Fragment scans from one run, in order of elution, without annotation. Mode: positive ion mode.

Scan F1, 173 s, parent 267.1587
130.0702(4); 133.0865(3); 174.0722(3); 187.0783(7); 189.0907(5); 219.1024(3); 249.1151(100); 250.1140(14); 267.1559(72)

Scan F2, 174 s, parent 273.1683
93.0708(10); 97.0675(7); 123.1198(11); 177.1138(12); 179.1424(12); 199.1532(8); 209.9693(6); 212.9476(10); 239.1292(6); 240.2281(8); 252.0318(9); 255.1492(12); 255.2312(7); 273.1711(100)

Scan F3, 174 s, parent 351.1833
120.0795(82); 146.0419(80); 166.0844(78); 174.0551(70); 188.0729(98); 220.1157(64); 224.0767(80); 231.0194(93); 243.1084(69); 272.1716(100); 283.1764(55); 293.2229(56); 333.1116(71); 349.1542(85)

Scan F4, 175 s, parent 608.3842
89.0606(10); 133.0883(18); 177.1123(10); 283.1760(3); 289.1322(3); 290.1207(3); 349.2599(4); 371.2302(5); 374.2123(5); 418.2167(4); 513.2567(3); 591.3636(16); 592.3454(5); 608.3917(100)

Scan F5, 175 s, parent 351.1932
89.0578(70); 120.0714(87); 132.0815(68); 157.1379(89); 177.1062(76); 203.1385(79); 214.1229(80); 237.2219(100); 244.0882(77); 259.0913(70); 279.1614(76); 287.1557(63); 298.1863(83); 334.1757(77)

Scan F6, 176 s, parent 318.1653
141.0486(17); 142.0539(20); 164.1201(26); 177.1120(16); 183.1005(18); 199.1348(18); 211.1170(18); 233.9913(17); 265.1419(16); 271.2104(23); 277.2096(18); 295.0683(20); 316.1659(21); 318.1629(100)

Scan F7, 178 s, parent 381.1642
89.0629(54); 116.0686(51); 129.1076(46); 184.0725(37); 195.1126(50); 216.1365(45); 221.1341(51); 259.1177(37); 263.1138(54); 309.1320(44); 321.1703(42); 363.1623(100); 379.1784(65); 379.2139(53)

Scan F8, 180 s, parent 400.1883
82.0759(28); 89.0646(33); 123.0842(26); 159.0616(22); 165.0761(22); 207.1149(100); 223.0282(34); 235.1124(91); 274.2217(31); 298.2353(33); 302.2057(22); 340.2138(28); 398.2515(43); 400.1908(37)

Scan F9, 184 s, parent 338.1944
89.0615(18); 112.0387(9); 124.0825(10); 133.0858(9); 177.1127(47); 206.1198(10); 221.1391(12); 250.1373(9); 253.1250(9); 254.0463(9); 276.1648(12); 320.1790(10); 336.1837(25); 338.1945(100)

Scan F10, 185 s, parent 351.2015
89.0619(100); 103.0399(33); 133.0912(76); 166.1007(46); 176.1089(35); 177.0910(49); 177.1154(70); 189.1304(81); 200.1333(36); 210.1116(36); 222.1517(55); 283.1867(31); 346.1588(35); 349.1912(35)

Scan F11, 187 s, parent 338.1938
79.0566(56); 132.0743(42); 159.0943(93); 165.0639(49); 167.1487(57); 175.1597(47); 199.0991(56); 274.1999(44); 276.1684(46); 284.1382(44); 302.2281(44); 312.1964(46); 336.1724(56); 338.1893(100)

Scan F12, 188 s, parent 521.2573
89.0595(17); 130.0670(17); 143.1269(16); 207.1136(15); 210.1207(18); 237.1693(19); 244.1052(17); 282.9874(15); 356.2321(17); 399.0059(16); 402.1868(16); 432.2404(22); 476.2384(18); 521.2590(100)

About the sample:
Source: Homo sapiens
Mass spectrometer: maXis
Preparation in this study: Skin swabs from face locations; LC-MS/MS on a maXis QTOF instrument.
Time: day 14, 0 hours after use
Material: facial skin swab
Treatment: Colgate facial cleanser
Title: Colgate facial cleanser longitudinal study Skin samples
